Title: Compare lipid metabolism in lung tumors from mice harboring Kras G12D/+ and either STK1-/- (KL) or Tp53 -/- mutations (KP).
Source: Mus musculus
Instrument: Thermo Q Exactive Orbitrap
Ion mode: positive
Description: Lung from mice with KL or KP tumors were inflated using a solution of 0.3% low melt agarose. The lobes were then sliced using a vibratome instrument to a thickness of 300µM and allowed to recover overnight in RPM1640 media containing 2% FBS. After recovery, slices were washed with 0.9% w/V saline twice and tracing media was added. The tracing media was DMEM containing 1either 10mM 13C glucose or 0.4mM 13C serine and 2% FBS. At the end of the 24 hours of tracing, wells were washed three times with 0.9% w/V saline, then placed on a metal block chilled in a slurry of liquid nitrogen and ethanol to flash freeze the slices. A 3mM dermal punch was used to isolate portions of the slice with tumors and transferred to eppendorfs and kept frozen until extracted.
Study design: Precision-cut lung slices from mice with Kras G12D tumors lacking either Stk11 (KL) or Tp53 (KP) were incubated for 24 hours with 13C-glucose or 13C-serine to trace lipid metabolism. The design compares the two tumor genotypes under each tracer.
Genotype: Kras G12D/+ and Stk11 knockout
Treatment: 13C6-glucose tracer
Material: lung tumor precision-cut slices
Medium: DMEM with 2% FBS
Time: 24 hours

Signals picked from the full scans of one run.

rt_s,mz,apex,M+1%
694,1560.098,2.6e6,108
694,1419.138,2.6e6,122
694,1416.129,1.5e6,-
694,1428.168,1.3e6,-
694,794.600,1.2e6,-
694,769.596,1.1e6,-
694,792.553,6.1e6,41
694,700.573,3.0e6,37
694,688.581,2.1e6,37
694,795.563,1.5e6,-
694,682.562,1.4e6,60
694,865.578,1.3e6,-
694,762.542,1.2e6,-
695,582.544,1.7e6,32
695,1418.135,1.5e6,-
695,520.508,1.3e6,-
695,1495.116,1.3e6,77
695,792.593,1.1e6,-
695,1510.166,1.0e6,92
695,790.586,9.9e5,-
695,1551.150,9.8e5,-
695,1471.115,9.8e5,-
695,1536.098,5.1e6,96
695,797.610,2.5e6,40
695,793.596,2.4e6,-
695,791.590,1.2e6,-
695,1542.075,1.1e6,-
695,1464.241,1.0e6,58
695,1515.183,1.0e6,-
695,1475.126,1.0e6,-
695,789.583,9.9e5,-
695,1460.229,9.6e5,74
695,1425.069,9.1e5,-
695,1498.082,7.6e5,-
696,1450.195,2.9e6,-
696,1452.201,2.1e6,99
696,1497.120,1.6e6,98
696,1508.162,1.2e6,-
697,1436.070,2.9e6,107
697,670.480,2.9e6,-
697,795.603,2.1e6,65
697,882.605,1.2e6,-
697,815.531,1.2e6,-
697,765.584,9.2e5,-
697,697.512,9.1e5,-
697,1434.051,9.0e5,82
697,1447.048,8.7e5,-
697,868.588,8.6e5,-
697,521.512,6.8e5,-
697,1517.190,8.7e5,-
698,812.522,3.5e6,51
698,1449.192,2.5e6,-
698,1451.200,1.9e6,-
698,770.600,1.0e6,-
698,1518.071,8.2e5,-
698,915.594,2.0e6,72
698,766.563,1.4e6,-
698,775.616,1.2e6,-
698,1448.049,1.1e6,-
698,1525.143,7.6e5,-
698,745.497,7.5e5,-
699,714.542,3.9e6,-
699,932.621,2.8e6,64
699,1450.083,1.6e6,130
699,1444.036,1.5e6,91
699,1494.052,1.1e6,92
699,536.165,1.0e6,-
699,1453.093,9.5e5,-
699,1474.080,9.0e5,137
699,874.785,8.2e5,-
699,1528.155,7.2e5,89
699,747.563,6.2e6,45
699,1512.099,6.0e6,97
699,655.565,4.0e6,51
699,771.604,1.8e6,67
699,704.523,1.4e6,-
699,1470.096,1.0e6,-
699,883.593,7.8e5,-
700,608.560,6.7e6,45
700,720.495,6.0e6,47
700,769.556,5.0e6,31
700,777.563,4.6e6,49
700,664.490,4.5e6,39
700,791.532,4.1e6,49
700,880.584,3.9e6,61
700,738.540,2.5e6,46
700,610.566,2.4e6,29
700,658.575,2.0e6,43
700,667.501,1.6e6,49
700,935.631,1.5e6,-
700,766.594,1.4e6,-
700,620.600,1.2e6,-
700,736.584,1.2e6,-
700,970.784,1.2e6,-
700,726.506,1.1e6,-
700,918.605,1.1e6,-
700,753.556,1.1e6,-
700,1483.095,1.1e6,122
700,1587.118,8.3e5,78
700,888.566,7.9e5,-
700,755.562,7.6e5,-
700,651.534,6.4e5,-
700,825.693,6.4e5,-
700,926.807,2.9e6,-
700,800.610,2.8e6,35
700,657.234,1.3e6,-
700,1506.153,1.1e6,60
700,624.613,1.0e6,-
700,858.753,9.7e5,-
700,621.603,8.4e5,-
700,768.593,8.2e5,-
700,619.597,8.1e5,-
700,899.779,7.5e5,-
701,773.610,1.5e6,-
701,678.543,1.1e6,58
701,903.810,1.0e6,-
701,1566.132,1.0e6,-
701,672.495,1.0e6,-
701,723.516,8.7e5,-
701,871.757,8.6e5,-
701,797.600,7.3e5,-
701,543.547,6.5e6,42
701,767.531,5.6e6,-
701,1467.181,1.9e6,-
701,818.568,1.5e6,59
701,788.558,1.5e6,-
701,1469.187,1.1e6,-
701,622.606,9.8e5,-
701,763.509,9.0e5,-
701,1545.088,8.8e5,-
701,763.530,8.6e5,-
701,936.634,8.0e5,-
701,753.730,7.7e5,-
701,578.522,7.0e5,-
702,536.503,4.1e6,37
702,1448.117,4.0e6,90
702,518.492,3.9e6,37
702,1435.121,3.1e6,96
702,743.532,1.9e6,-
702,1471.195,1.1e6,-
702,1476.093,9.7e5,-
702,972.733,7.2e5,-
702,771.513,7.0e5,-
702,1428.041,1.0e6,88
703,740.522,6.9e6,39
703,1499.217,1.2e6,-
703,1546.103,1.1e6,-
703,1471.054,9.5e5,143
703,1571.105,8.7e5,-
703,1525.112,7.3e5,-
703,765.664,5.5e6,25
703,1487.177,5.5e6,-
703,1522.105,3.5e6,-
704,1501.224,1.0e6,-
704,1547.108,8.2e5,-
704,1500.086,6.8e5,-
705,1488.179,5.9e6,96
705,718.634,1.0e6,-
705,1486.173,4.5e6,-
705,1523.110,3.7e6,52
705,1498.213,1.7e6,-
705,719.638,1.7e6,-
705,742.277,1.6e6,-
705,723.020,1.4e6,-
706,859.594,1.4e6,-
706,797.580,1.3e6,-
706,747.514,1.1e6,-
706,794.570,3.3e6,68
706,717.630,1.4e6,-
706,701.543,1.2e6,-
706,702.547,1.2e6,-
707,1422.052,7.1e6,92
707,902.807,4.3e6,-
707,770.569,4.2e6,40
707,856.583,3.4e6,64
707,1452.097,3.3e6,97
707,970.784,2.0e6,76
707,770.509,1.9e6,-
707,549.487,1.8e6,-
707,791.579,1.0e6,-
707,743.298,7.8e5,-
708,950.816,2.1e6,-
708,698.512,2.0e6,-
708,921.773,1.7e6,-
708,793.568,1.6e6,-
708,886.785,1.5e6,-
708,790.539,1.4e6,-
708,773.578,1.4e6,65
708,575.503,1.2e6,-
708,762.528,7.0e5,-
708,693.516,6.4e6,37
708,752.726,1.7e6,-
708,707.565,1.4e6,-
708,762.600,1.2e6,-
708,715.623,1.1e6,-
708,709.569,7.4e5,-
709,822.600,3.8e6,60
709,704.557,1.7e6,-
709,1572.125,1.2e6,-
709,862.785,1.1e6,-
